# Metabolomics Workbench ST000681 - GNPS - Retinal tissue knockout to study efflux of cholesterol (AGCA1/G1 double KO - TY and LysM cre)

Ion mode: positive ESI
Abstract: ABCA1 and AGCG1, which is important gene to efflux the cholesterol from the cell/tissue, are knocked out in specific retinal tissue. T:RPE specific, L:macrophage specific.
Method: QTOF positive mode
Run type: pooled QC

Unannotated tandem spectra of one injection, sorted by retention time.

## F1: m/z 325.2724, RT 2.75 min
• 161.094[0.10]
• 175.149[0.23]
• 185.135[0.04]
• 203.144[0.04]
• 267.208[0.07]
• 285.221[0.27]
• 303.144[0.18]
• 303.291[0.41]
• 320.314[0.09]
• 325.271[1.00]

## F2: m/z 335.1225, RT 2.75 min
• 149.026[0.05]
• 161.101[0.09]
• 175.148[0.12]
• 267.214[0.05]
• 285.228[0.20]
• 303.144[0.07]
• 303.296[0.28]
• 320.327[0.07]
• 325.274[1.00]
• 335.126[0.30]

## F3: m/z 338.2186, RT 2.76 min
• 59.063[0.64]
• 60.066[0.11]
• 60.082[0.12]
• 175.148[0.11]
• 285.219[0.27]
• 303.294[0.28]
• 320.318[0.10]
• 325.274[1.00]
• 335.125[0.49]
• 338.222[0.28]

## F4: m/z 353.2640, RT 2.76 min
• 285.221[0.15]
• 303.146[0.15]
• 303.288[0.13]
• 325.271[1.00]
• 335.125[0.46]
• 335.257[0.10]
• 338.212[0.08]
• 338.228[0.15]
• 338.251[0.09]
• 353.265[0.59]

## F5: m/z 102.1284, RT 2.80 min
• 60.047[0.87]
• 60.084[0.29]
• 102.129[1.00]

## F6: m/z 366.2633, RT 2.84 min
• 88.113[1.00]
• 298.274[0.11]
• 341.093[0.04]
• 358.295[0.69]
• 358.370[0.13]
• 366.264[0.15]

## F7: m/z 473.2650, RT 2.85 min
• 59.063[0.42]
• 279.096[0.14]
• 298.273[0.15]
• 341.091[0.06]
• 358.295[1.00]
• 358.368[0.22]
• 366.214[0.07]
• 366.261[0.69]
• 366.350[0.07]
• 473.269[0.96]

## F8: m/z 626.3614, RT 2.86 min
• 88.113[0.19]
• 301.141[0.38]
• 358.295[0.02]
• 473.265[0.05]
• 579.293[0.05]
• 579.360[0.02]
• 579.407[0.02]
• 579.535[0.01]
• 609.273[0.01]
• 626.359[1.00]

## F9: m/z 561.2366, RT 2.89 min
• 294.316[0.22]
• 312.326[0.09]
• 392.290[0.03]
• 413.270[0.18]
• 413.324[0.04]
• 448.320[0.08]
• 449.384[0.03]
• 466.328[0.79]
• 466.413[0.05]
• 561.241[1.00]

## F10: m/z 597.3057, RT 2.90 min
• 59.064[0.17]
• 294.317[0.03]
• 413.266[0.03]
• 448.320[0.02]
• 455.135[0.02]
• 466.329[0.14]
• 561.237[0.54]
• 561.401[0.02]
• 597.309[1.00]

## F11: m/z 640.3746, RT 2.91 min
• 102.129[0.03]
• 466.328[0.06]
• 561.240[0.24]
• 597.309[1.00]
• 640.375[0.19]

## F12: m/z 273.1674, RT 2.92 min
• 149.023[1.00]
• 149.135[0.04]
• 179.109[0.05]
• 235.170[0.27]
• 273.167[0.32]

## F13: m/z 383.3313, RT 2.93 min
• 149.024[0.14]
• 205.083[0.04]
• 273.172[0.03]
• 301.141[1.00]
• 313.143[0.06]
• 383.330[0.34]

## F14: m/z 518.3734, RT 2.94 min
• 149.023[1.00]
• 159.064[0.76]
• 279.156[0.14]
• 301.140[0.90]
• 381.299[0.59]
• 383.332[0.58]
• 391.287[0.38]
• 399.253[0.25]
• 399.325[0.17]
• 441.314[0.24]

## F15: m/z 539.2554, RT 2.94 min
• 149.024[0.33]
• 159.070[1.00]
• 301.140[0.49]
• 381.302[0.56]
• 383.329[0.38]
• 391.289[0.40]
• 399.253[0.14]
• 441.321[0.21]
• 518.366[0.38]
• 539.248[0.32]

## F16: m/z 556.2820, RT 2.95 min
• 159.079[0.40]
• 175.015[0.08]
• 231.080[0.07]
• 301.141[0.20]
• 381.301[0.18]
• 383.328[0.08]
• 391.287[0.10]
• 483.187[0.10]
• 518.364[0.10]
• 539.253[1.00]

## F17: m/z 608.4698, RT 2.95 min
• 159.081[0.22]
• 309.280[0.75]
• 381.302[0.14]
• 383.333[0.10]
• 483.189[0.10]
• 539.254[0.87]
• 556.269[0.14]
• 556.441[0.23]
• 591.444[0.20]
• 608.469[1.00]

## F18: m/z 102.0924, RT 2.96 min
• 60.047[1.00]
• 60.083[0.29]
• 102.092[0.25]

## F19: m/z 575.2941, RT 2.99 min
• 149.023[0.34]
• 205.086[0.22]
• 206.089[0.15]
• 279.160[0.42]
• 280.162[0.41]
• 335.175[0.12]
• 433.155[0.64]
• 493.409[0.54]
• 510.354[0.84]
• 510.437[1.00]

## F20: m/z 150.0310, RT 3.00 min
• 65.040[0.12]
• 66.042[0.02]
• 66.046[0.09]
• 121.032[0.03]
• 122.033[0.49]
• 150.029[1.00]

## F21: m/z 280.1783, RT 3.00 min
• 121.029[0.05]
• 122.032[0.04]
• 149.024[0.96]
• 150.027[1.00]
• 205.087[0.06]
• 206.090[0.17]

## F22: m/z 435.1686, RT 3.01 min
• 149.023[0.16]
• 206.093[0.15]
• 247.246[0.38]
• 265.253[0.26]
• 280.164[0.32]
• 283.262[1.00]
• 284.296[0.91]
• 367.267[0.66]
• 384.334[0.92]
• 435.164[0.29]

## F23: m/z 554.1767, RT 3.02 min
• 183.042[0.08]
• 229.004[0.19]
• 263.129[0.06]
• 371.102[0.08]
• 379.108[0.06]
• 397.203[0.07]
• 411.178[0.06]
• 435.169[0.48]
• 531.275[1.00]
• 545.278[0.15]

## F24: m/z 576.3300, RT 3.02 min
• 119.084[0.04]
• 229.002[0.08]
• 263.129[0.05]
• 371.103[0.10]
• 397.203[0.04]
• 435.172[0.28]
• 531.272[0.75]
• 545.286[0.12]
• 554.260[1.00]
• 554.477[0.04]

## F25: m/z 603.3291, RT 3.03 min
• 301.140[1.00]
• 371.103[0.06]
• 397.199[0.06]
• 435.173[0.18]
• 531.276[0.58]
• 545.274[0.11]
• 554.260[0.76]
• 576.337[0.07]
• 579.287[0.11]
• 603.335[0.21]

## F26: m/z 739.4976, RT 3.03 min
• 219.174[0.05]
• 301.142[0.28]
• 435.175[0.11]
• 531.280[0.22]
• 545.278[0.05]
• 554.266[0.30]
• 579.408[0.05]
• 603.336[0.17]
• 632.375[0.62]
• 739.495[1.00]

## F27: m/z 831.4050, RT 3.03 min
• 301.142[0.21]
• 435.172[0.09]
• 531.275[0.15]
• 553.259[0.25]
• 554.260[0.17]
• 603.330[0.05]
• 603.355[0.04]
• 632.378[0.37]
• 739.497[1.00]
• 831.410[0.03]

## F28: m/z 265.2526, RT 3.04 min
• 55.059[0.06]
• 67.062[0.09]
• 81.077[0.11]
• 121.030[0.21]
• 121.102[0.09]
• 123.055[0.09]
• 149.026[1.00]
• 181.026[0.04]
• 265.255[0.14]

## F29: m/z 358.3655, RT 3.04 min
• 149.023[0.48]
• 265.156[0.16]
• 265.253[0.07]
• 274.970[0.11]
• 299.268[0.05]
• 340.363[0.04]
• 341.090[0.15]
• 341.104[0.14]
• 341.298[0.15]
• 358.370[1.00]

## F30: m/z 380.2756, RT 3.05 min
• 102.128[1.00]
• 195.121[0.12]
• 341.092[0.15]
• 341.305[0.13]
• 358.320[0.10]
• 358.371[0.62]
• 359.206[0.29]
• 359.253[0.12]
• 359.376[0.26]
• 380.272[0.13]

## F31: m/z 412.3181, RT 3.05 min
• 107.071[0.16]
• 275.259[1.00]
• 341.099[0.20]
• 358.369[0.49]
• 359.208[0.10]
• 359.376[0.12]
• 381.237[0.11]
• 381.300[0.90]
• 395.264[0.22]
• 395.298[0.10]

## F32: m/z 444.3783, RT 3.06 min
• 59.063[0.67]
• 275.258[1.00]
• 358.366[0.42]
• 359.202[0.25]
• 381.301[0.70]
• 395.277[0.21]
• 395.304[0.24]
• 412.312[0.53]
• 412.451[0.55]
• 444.377[0.36]

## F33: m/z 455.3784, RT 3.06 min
• 59.065[0.29]
• 275.262[1.00]
• 328.223[0.25]
• 358.369[0.41]
• 381.299[0.81]
• 395.266[0.33]
• 395.296[0.21]
• 412.449[0.49]
• 444.268[0.34]
• 444.384[0.60]

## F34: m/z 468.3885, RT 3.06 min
• 275.258[1.00]
• 381.299[0.80]
• 395.290[0.43]
• 412.297[0.37]
• 412.319[0.50]
• 412.447[0.35]
• 444.264[0.25]
• 444.378[0.33]
• 451.371[0.28]
• 455.310[0.43]

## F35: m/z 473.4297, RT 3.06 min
• 59.063[0.70]
• 275.261[0.80]
• 283.174[0.34]
• 358.369[0.27]
• 381.298[1.00]
• 412.320[0.33]
• 444.387[0.50]
• 455.307[0.23]
• 468.322[0.42]
• 468.389[0.34]

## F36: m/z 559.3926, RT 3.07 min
• 59.064[1.00]
• 251.046[0.47]
• 363.171[0.73]
• 381.301[0.62]
• 468.396[0.80]
• 473.259[0.45]
• 475.296[0.67]
• 475.325[0.45]
• 492.350[0.80]
• 492.402[0.47]

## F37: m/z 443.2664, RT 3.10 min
• 309.211[0.07]
• 327.219[0.40]
• 341.236[0.15]
• 345.232[0.17]
• 359.248[0.05]
• 367.283[1.00]
• 383.248[0.10]
• 402.359[0.11]
• 417.270[0.14]
• 443.268[0.57]

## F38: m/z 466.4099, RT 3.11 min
• 327.221[0.32]
• 341.239[0.17]
• 345.233[0.09]
• 367.282[1.00]
• 389.266[0.19]
• 443.269[0.50]
• 449.285[0.35]
• 449.332[0.31]
• 449.377[0.27]
• 466.412[0.17]

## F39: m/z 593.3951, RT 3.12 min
• 363.172[0.69]
• 367.282[1.00]
• 419.233[0.47]
• 443.268[0.51]
• 449.284[0.41]
• 449.323[0.26]
• 449.384[0.45]
• 466.331[0.29]
• 466.414[0.38]
• 475.297[0.39]

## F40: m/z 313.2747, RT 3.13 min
• 91.054[0.15]
• 149.023[0.22]
• 205.089[0.05]
• 301.142[1.00]
• 302.145[0.33]
• 302.307[0.05]

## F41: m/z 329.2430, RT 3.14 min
• 98.983[0.04]
• 149.023[0.15]
• 205.088[0.06]
• 301.138[1.00]
• 302.145[0.38]
• 302.308[0.05]
• 313.233[0.05]
• 317.115[0.11]
• 317.189[0.07]
• 329.242[0.98]

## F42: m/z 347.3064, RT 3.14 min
• 301.140[0.49]
• 302.142[0.17]
• 317.119[0.09]
• 317.202[0.05]
• 329.096[0.07]
• 329.160[0.05]
• 329.192[0.09]
• 329.243[1.00]
• 329.291[0.12]
• 329.310[0.05]

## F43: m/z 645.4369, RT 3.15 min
• 203.147[0.03]
• 219.175[1.00]
• 301.142[0.35]
• 367.280[0.04]
• 580.369[0.11]
• 582.245[0.07]
• 597.400[0.77]
• 638.313[0.04]
• 638.359[0.03]
• 638.419[0.26]

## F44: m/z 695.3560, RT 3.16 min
• 301.140[0.07]
• 329.243[1.00]
• 351.307[0.61]
• 367.281[0.19]
• 389.270[0.05]
• 580.537[0.08]
• 597.401[0.15]
• 638.428[0.10]
• 673.532[0.58]
• 695.357[0.26]

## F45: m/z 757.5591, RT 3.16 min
• 367.283[1.00]
• 413.267[0.06]
• 711.575[0.11]

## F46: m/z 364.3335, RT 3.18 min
• 253.252[0.04]
• 254.258[0.04]
• 255.257[0.11]
• 323.225[0.06]
• 327.091[0.04]
• 327.290[1.00]
• 329.295[0.46]
• 341.235[0.39]
• 347.306[0.37]
• 359.249[0.08]

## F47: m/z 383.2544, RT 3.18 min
• 253.253[0.04]
• 255.259[0.06]
• 323.225[0.17]
• 327.290[0.58]
• 329.296[0.42]
• 341.237[0.93]
• 347.309[0.30]
• 359.247[0.24]
• 364.332[0.04]
• 383.256[1.00]

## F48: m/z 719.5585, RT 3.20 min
• 413.268[0.01]
• 602.356[0.14]
• 618.330[0.26]
• 702.922[0.01]
• 719.560[1.00]

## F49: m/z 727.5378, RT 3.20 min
• 327.222[0.05]
• 341.237[0.03]
• 383.250[0.04]
• 443.267[0.15]
• 602.353[0.05]
• 607.498[0.06]
• 618.331[0.08]
• 667.518[0.73]
• 719.562[1.00]
• 727.539[0.10]

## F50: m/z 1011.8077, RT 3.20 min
• 327.223[0.08]
• 341.237[0.04]
• 345.232[0.03]
• 383.246[0.04]
• 443.269[0.11]
• 607.495[0.04]
• 667.518[1.00]
• 719.561[0.34]
• 727.539[0.11]
• 1011.810[0.66]

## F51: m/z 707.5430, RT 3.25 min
• 545.381[0.60]
• 690.928[0.09]
• 707.542[1.00]

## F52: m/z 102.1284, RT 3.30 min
• 60.047[1.00]
• 60.083[0.29]
• 102.129[0.71]

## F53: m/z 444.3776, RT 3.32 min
• 59.062[0.37]
• 149.023[0.11]
• 279.102[0.10]
• 301.142[1.00]
• 313.137[0.08]
• 337.217[0.22]
• 366.146[0.07]
• 366.266[0.28]
• 427.375[0.11]
• 444.382[0.07]

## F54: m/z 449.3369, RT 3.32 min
• 59.064[1.00]
• 301.143[0.16]
• 366.262[0.04]
• 444.385[0.04]
• 449.337[0.28]

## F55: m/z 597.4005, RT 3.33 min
• 219.174[0.64]
• 301.141[1.00]
• 444.370[0.08]
• 449.339[0.45]
• 579.300[0.09]
• 579.374[0.05]
• 579.439[0.03]
• 579.538[0.04]
• 597.402[0.27]

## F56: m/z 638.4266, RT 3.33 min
• 219.173[1.00]
• 301.143[0.73]
• 353.188[0.05]
• 366.257[0.04]
• 449.338[0.47]
• 579.303[0.06]
• 579.354[0.04]
• 579.415[0.06]
• 582.281[0.09]
• 597.402[0.39]

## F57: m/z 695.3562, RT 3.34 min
• 59.063[0.06]
• 353.188[0.05]
• 525.204[0.04]
• 581.273[0.13]
• 637.323[1.00]
• 654.339[0.15]

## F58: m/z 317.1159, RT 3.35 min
• 59.063[0.04]
• 128.954[0.06]
• 168.948[0.03]
• 233.193[0.06]
• 256.960[0.04]
• 258.139[0.05]
• 274.980[0.11]
• 292.987[0.28]
• 300.261[0.04]
• 317.116[1.00]

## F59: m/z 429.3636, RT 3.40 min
• 59.063[0.13]
• 149.024[1.00]
• 167.033[0.06]
• 279.159[0.12]
• 391.282[0.32]
• 395.261[0.03]
• 395.281[0.04]
• 395.354[0.04]
• 412.291[0.11]
• 429.361[0.04]

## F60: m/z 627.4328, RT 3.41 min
• 59.063[0.47]
• 149.024[0.24]
• 391.283[0.49]
• 419.367[0.12]
• 429.238[0.53]
• 429.322[0.13]
• 436.329[0.14]
• 436.357[0.16]
• 464.376[0.12]
• 627.441[1.00]

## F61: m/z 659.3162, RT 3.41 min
• 353.185[0.04]
• 391.287[0.04]
• 436.346[0.03]
• 464.375[0.03]
• 581.272[0.06]
• 627.441[0.26]
• 637.317[1.00]

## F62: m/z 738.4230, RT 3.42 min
• 301.143[0.34]
• 413.268[1.00]
• 581.267[0.04]
• 627.446[0.10]
• 637.322[0.50]
• 659.299[0.57]
• 691.420[0.23]

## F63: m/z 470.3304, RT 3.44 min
• 284.296[0.12]
• 371.203[0.04]
• 385.332[1.00]
• 403.340[0.47]
• 441.292[0.11]
• 451.311[0.04]
• 451.337[0.04]
• 451.354[0.07]
• 451.386[0.05]
• 470.332[0.10]

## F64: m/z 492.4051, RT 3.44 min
• 102.128[0.52]
• 284.295[0.13]
• 371.313[0.07]
• 385.332[1.00]
• 403.342[0.44]
• 441.294[0.06]
• 453.306[0.09]
• 470.331[0.14]
• 475.318[0.06]
• 492.406[0.11]

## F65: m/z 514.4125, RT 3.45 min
• 363.176[0.22]
• 385.329[1.00]
• 403.342[0.57]
• 441.315[0.16]
• 451.337[0.15]
• 470.344[0.28]
• 492.406[0.27]
• 497.371[0.20]
• 500.376[0.29]
• 514.408[0.19]

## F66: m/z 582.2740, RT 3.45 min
• 385.332[0.45]
• 403.346[0.40]
• 419.232[0.10]
• 470.328[0.11]
• 497.375[0.12]
• 500.380[0.18]
• 509.187[0.22]
• 514.403[0.13]
• 565.251[1.00]
• 582.274[0.19]

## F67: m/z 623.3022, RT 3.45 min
• 59.063[0.18]
• 279.116[0.12]
• 385.334[0.25]
• 403.343[0.19]
• 475.302[0.10]
• 500.393[0.10]
• 509.183[0.32]
• 514.392[0.10]
• 565.249[1.00]
• 623.302[0.44]

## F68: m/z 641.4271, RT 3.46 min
• 219.174[0.29]
• 385.324[0.28]
• 403.333[0.15]
• 509.186[0.55]
• 514.404[0.13]
• 565.249[1.00]
• 582.391[0.16]
• 623.297[0.70]
• 623.365[0.14]
• 623.424[0.19]

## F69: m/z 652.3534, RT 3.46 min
• 88.113[0.13]
• 219.174[0.46]
• 385.332[0.28]
• 403.335[0.15]
• 509.185[0.30]
• 565.249[1.00]
• 582.292[0.13]
• 623.298[0.50]
• 641.399[0.18]
• 652.344[0.37]

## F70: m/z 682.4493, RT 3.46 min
• 219.173[0.33]
• 385.327[0.21]
• 453.118[0.16]
• 509.183[0.31]
• 565.248[1.00]
• 582.269[0.14]
• 623.301[0.82]
• 641.424[0.25]
• 652.297[0.14]
• 652.347[0.50]

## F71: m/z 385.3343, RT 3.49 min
• 59.063[0.04]
• 301.142[1.00]
• 324.329[0.14]
• 365.297[0.05]
• 365.350[0.04]
• 368.270[0.06]
• 369.293[0.05]
• 369.384[0.16]
• 385.337[0.06]

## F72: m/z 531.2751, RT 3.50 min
• 119.086[0.51]
• 133.066[0.13]
• 301.140[0.12]
• 397.198[0.04]
• 413.265[1.00]
• 425.328[0.13]
• 478.391[0.40]
• 531.273[0.42]

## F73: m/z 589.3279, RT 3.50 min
• 59.063[0.49]
• 301.140[1.00]
• 397.193[0.05]
• 413.267[0.68]
• 425.322[0.10]
• 478.392[0.33]
• 531.277[0.48]
• 579.298[0.15]
• 579.521[0.08]
• 589.326[0.94]

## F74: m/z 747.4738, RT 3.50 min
• 301.142[0.72]
• 413.266[0.54]
• 425.328[0.12]
• 478.389[0.22]
• 531.273[0.44]
• 579.278[0.05]
• 579.307[0.08]
• 589.325[1.00]
• 618.322[0.05]
• 747.464[0.07]

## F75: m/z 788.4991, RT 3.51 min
• 301.142[0.59]
• 413.265[0.49]
• 478.392[0.20]
• 531.280[0.33]
• 562.255[0.11]
• 579.274[0.07]
• 589.328[1.00]
• 618.317[0.18]
• 747.458[0.10]
• 788.499[0.20]

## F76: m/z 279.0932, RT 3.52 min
• 121.030[0.07]
• 149.024[1.00]
• 205.087[0.17]

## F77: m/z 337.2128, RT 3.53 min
• 59.064[1.00]
• 149.024[0.21]
• 310.307[0.10]
• 337.214[0.06]

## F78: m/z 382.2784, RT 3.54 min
• 87.046[0.21]
• 115.078[0.24]
• 149.023[0.57]
• 267.270[0.24]
• 293.193[0.22]
• 310.310[0.72]
• 337.218[0.70]
• 341.310[1.00]
• 359.318[0.71]
• 376.323[0.53]

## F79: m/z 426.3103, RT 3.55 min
• 337.219[0.26]
• 341.311[0.19]
• 382.247[0.32]
• 382.305[1.00]
• 391.357[0.30]
• 409.279[0.23]
• 409.369[0.21]
• 417.221[0.24]
• 417.250[0.63]
• 417.376[0.40]

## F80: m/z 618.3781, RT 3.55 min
• 88.115[0.22]
• 382.289[0.53]
• 391.360[0.36]
• 409.278[0.53]
• 409.363[0.35]
• 417.239[0.29]
• 417.382[0.28]
• 426.314[0.55]
• 426.343[0.24]
• 618.381[1.00]

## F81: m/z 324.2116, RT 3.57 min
• 115.077[0.74]
• 149.022[0.65]
• 251.177[0.35]
• 289.193[0.54]
• 307.174[0.39]
• 309.170[0.58]
• 309.211[1.00]
• 309.241[0.51]
• 309.288[0.55]
• 324.214[0.96]

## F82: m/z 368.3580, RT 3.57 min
• 59.063[0.83]
• 88.114[0.67]
• 89.118[0.43]
• 101.061[0.47]
• 289.203[0.53]
• 324.202[0.51]
• 324.233[0.87]
• 324.334[0.69]
• 351.235[1.00]
• 351.259[0.38]

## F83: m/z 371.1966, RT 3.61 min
• 59.063[1.00]
• 71.086[0.06]
• 101.062[0.07]
• 111.045[0.13]
• 129.054[0.39]
• 147.066[0.33]
• 241.180[0.15]
• 259.190[0.25]
• 354.342[0.13]
• 371.201[0.50]

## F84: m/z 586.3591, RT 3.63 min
• 119.086[0.07]
• 301.141[0.21]
• 365.341[0.04]
• 383.335[1.00]
• 439.343[0.05]
• 569.332[0.12]
• 569.376[0.07]

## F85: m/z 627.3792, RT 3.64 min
• 59.064[0.16]
• 301.141[0.43]
• 383.336[0.94]
• 411.308[0.08]
• 439.339[0.14]
• 439.362[0.07]
• 569.328[0.46]
• 569.393[0.20]
• 586.426[1.00]
• 586.494[0.11]

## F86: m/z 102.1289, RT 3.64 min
• 60.047[1.00]
• 60.083[0.35]
• 102.128[0.85]

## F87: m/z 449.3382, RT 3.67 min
• 59.063[0.52]
• 301.141[0.06]
• 391.285[0.04]
• 413.267[1.00]
• 449.339[0.23]

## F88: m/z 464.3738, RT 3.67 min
• 74.098[0.07]
• 301.142[0.04]
• 391.287[0.04]
• 413.265[1.00]
• 447.281[0.17]
• 449.340[0.37]

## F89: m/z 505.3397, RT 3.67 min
• 59.064[0.18]
• 301.141[0.08]
• 413.266[1.00]
• 447.287[0.32]
• 449.335[0.47]
• 464.308[0.08]
• 475.295[0.11]
• 492.324[0.05]
• 492.401[0.11]
• 505.343[0.23]

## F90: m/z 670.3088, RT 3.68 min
• 413.264[0.23]
• 447.287[0.06]
• 449.338[0.10]
• 505.339[0.08]
• 541.155[0.08]
• 597.218[0.22]
• 653.282[1.00]
• 670.306[0.25]

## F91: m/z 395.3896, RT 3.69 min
• 267.269[0.29]
• 285.275[0.12]
• 309.275[0.14]
• 327.074[0.18]
• 327.090[0.10]
• 327.177[0.08]
• 341.305[1.00]
• 359.312[0.52]
• 376.312[0.09]
• 395.388[0.11]

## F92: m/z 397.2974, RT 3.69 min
• 267.271[0.29]
• 327.077[0.25]
• 327.162[0.17]
• 341.308[1.00]
• 359.311[0.66]
• 376.319[0.27]
• 376.348[0.17]
• 395.244[0.21]
• 395.312[0.27]
• 395.389[0.39]

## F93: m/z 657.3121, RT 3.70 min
• 219.172[0.04]
• 341.305[0.17]
• 359.315[0.09]
• 397.324[0.07]
• 467.138[0.04]
• 523.202[0.13]
• 579.263[0.19]
• 635.324[1.00]
• 652.354[0.12]
• 652.404[0.04]

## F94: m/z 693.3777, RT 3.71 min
• 59.063[0.09]
• 302.147[0.04]
• 413.265[0.04]
• 414.269[0.08]
• 415.270[0.08]
• 579.261[0.08]
• 635.326[0.41]
• 652.371[0.04]
• 657.304[1.00]
• 693.375[0.91]

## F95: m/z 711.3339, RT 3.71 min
• 59.063[0.08]
• 413.266[0.05]
• 414.269[0.08]
• 415.276[0.07]
• 579.261[0.03]
• 635.329[0.26]
• 657.305[0.47]
• 693.375[1.00]
• 693.491[0.06]
• 711.337[0.35]

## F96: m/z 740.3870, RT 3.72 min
• 88.113[0.06]
• 413.269[0.06]
• 414.272[0.14]
• 415.273[0.09]
• 635.326[0.27]
• 657.306[0.59]
• 693.377[1.00]
• 693.464[0.05]
• 711.339[0.88]
• 711.533[0.05]

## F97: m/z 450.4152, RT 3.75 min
• 59.063[1.00]
• 60.066[0.10]
• 60.083[0.05]
• 133.097[0.04]
• 151.097[0.09]
• 163.075[0.11]
• 343.269[0.06]
• 347.318[0.21]
• 349.269[0.08]
• 360.291[0.52]

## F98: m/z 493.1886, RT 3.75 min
• 102.129[0.21]
• 347.318[0.36]
• 349.276[0.07]
• 360.291[0.43]
• 433.388[0.09]
• 450.342[1.00]
• 450.428[0.09]
• 463.186[0.07]
• 476.293[0.06]
• 493.191[0.14]

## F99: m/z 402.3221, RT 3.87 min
• 149.024[1.00]
• 167.034[0.05]
• 279.161[0.04]
• 391.284[0.14]
• 402.320[0.12]

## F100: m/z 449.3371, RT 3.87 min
• 59.063[1.00]
• 149.024[0.27]
• 385.296[0.04]
• 391.285[0.12]
• 402.324[0.14]
• 449.338[0.32]

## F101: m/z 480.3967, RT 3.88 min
• 88.114[0.16]
• 89.117[0.07]
• 149.024[0.06]
• 311.297[0.04]
• 385.315[0.04]
• 391.287[0.16]
• 402.322[0.26]
• 449.339[0.82]
• 461.384[0.04]
• 478.392[1.00]

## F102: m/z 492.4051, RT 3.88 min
• 102.128[0.91]
• 363.180[0.06]
• 385.298[0.06]
• 391.280[0.18]
• 402.323[0.24]
• 449.336[0.74]
• 475.298[0.08]
• 478.391[1.00]
• 480.390[0.09]
• 492.411[0.25]

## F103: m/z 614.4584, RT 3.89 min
• 177.093[0.19]
• 301.146[0.34]
• 302.144[0.32]
• 391.283[0.19]
• 449.336[0.74]
• 478.387[1.00]
• 492.404[0.19]
• 563.378[0.46]
• 580.399[0.53]
• 614.464[0.32]

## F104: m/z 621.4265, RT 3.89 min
• 301.140[0.44]
• 302.144[0.55]
• 449.333[0.42]
• 478.384[0.69]
• 478.407[0.36]
• 563.375[0.86]
• 580.403[0.74]
• 614.450[0.64]
• 614.493[0.41]
• 621.426[1.00]

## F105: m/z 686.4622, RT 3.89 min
• 149.023[0.48]
• 223.061[0.14]
• 279.161[0.37]
• 355.072[0.44]
• 359.028[0.13]
• 371.100[0.51]
• 391.283[1.00]
• 445.118[0.16]
• 621.423[0.34]
• 628.192[0.26]

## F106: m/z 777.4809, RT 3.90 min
• 149.023[0.70]
• 167.034[0.17]
• 205.087[0.18]
• 219.175[0.20]
• 279.158[0.48]
• 355.068[0.25]
• 371.103[0.31]
• 391.284[1.00]
• 621.437[0.17]
• 628.200[0.21]

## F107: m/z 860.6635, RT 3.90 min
• 149.022[0.24]
• 219.174[0.45]
• 279.162[0.36]
• 355.072[0.25]
• 391.283[1.00]
• 563.372[0.16]
• 621.414[0.26]
• 648.327[0.24]
• 777.471[0.26]
• 860.653[0.33]

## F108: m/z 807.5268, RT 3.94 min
• 184.075[0.03]
• 219.175[0.19]
• 312.327[0.46]
• 397.189[0.03]
• 397.261[0.05]
• 397.303[0.22]
• 397.365[0.05]
• 415.295[0.05]
• 706.447[0.05]
• 807.529[1.00]

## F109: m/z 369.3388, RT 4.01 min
• 59.063[0.08]
• 163.076[0.45]
• 301.143[0.13]
• 321.314[0.11]
• 338.341[0.72]
• 343.159[0.08]
• 350.342[0.45]
• 360.202[0.08]
• 360.324[1.00]
• 369.342[0.17]

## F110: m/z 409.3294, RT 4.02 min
• 149.024[1.00]
• 150.027[0.51]
• 167.034[0.17]
• 280.165[0.09]
• 338.340[0.16]
• 350.340[0.11]
• 360.326[0.19]
• 369.350[0.13]
• 392.290[0.50]
• 409.327[0.70]

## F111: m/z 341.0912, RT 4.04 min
• 152.066[0.12]
• 161.097[1.00]
• 203.109[0.44]
• 221.119[0.64]
• 277.177[0.37]
• 277.200[0.14]
• 294.178[0.12]
• 294.202[0.72]
• 324.320[0.23]
• 341.095[0.99]

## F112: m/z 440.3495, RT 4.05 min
• 161.100[0.14]
• 231.160[0.14]
• 277.177[0.14]
• 294.196[0.29]
• 303.291[1.00]
• 341.096[0.76]
• 341.308[0.33]
• 405.372[0.20]
• 423.320[0.17]
• 423.386[0.25]

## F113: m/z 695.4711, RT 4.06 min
• 177.091[0.44]
• 219.175[0.91]
• 303.290[0.43]
• 440.283[0.23]
• 440.325[0.58]
• 570.385[0.38]
• 570.438[1.00]
• 580.538[0.89]
• 678.452[0.27]
• 695.466[0.41]

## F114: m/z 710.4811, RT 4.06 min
• 219.175[0.50]
• 440.320[0.25]
• 570.441[0.40]
• 580.541[1.00]
• 678.459[0.15]
• 695.349[0.33]
• 695.378[0.16]
• 695.480[0.40]
• 695.539[0.30]
• 710.480[0.36]

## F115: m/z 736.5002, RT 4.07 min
• 219.174[0.35]
• 341.308[0.11]
• 440.306[0.19]
• 440.345[0.14]
• 570.440[0.32]
• 580.536[1.00]
• 695.361[0.59]
• 695.468[0.30]
• 695.543[0.23]
• 710.485[0.54]

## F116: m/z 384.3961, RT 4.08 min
• 59.052[0.04]
• 59.063[0.04]
• 175.133[0.04]
• 256.266[0.10]
• 302.144[0.04]
• 309.229[0.14]
• 326.341[1.00]
• 367.269[0.21]
• 367.356[0.06]

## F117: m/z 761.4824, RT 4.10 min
• 179.107[0.04]
• 219.175[0.76]
• 688.395[0.04]
• 744.458[0.10]
• 761.486[1.00]

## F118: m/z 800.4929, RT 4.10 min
• 219.175[0.60]
• 391.286[0.04]
• 392.287[0.05]
• 744.459[0.09]
• 761.486[1.00]
• 800.496[0.24]
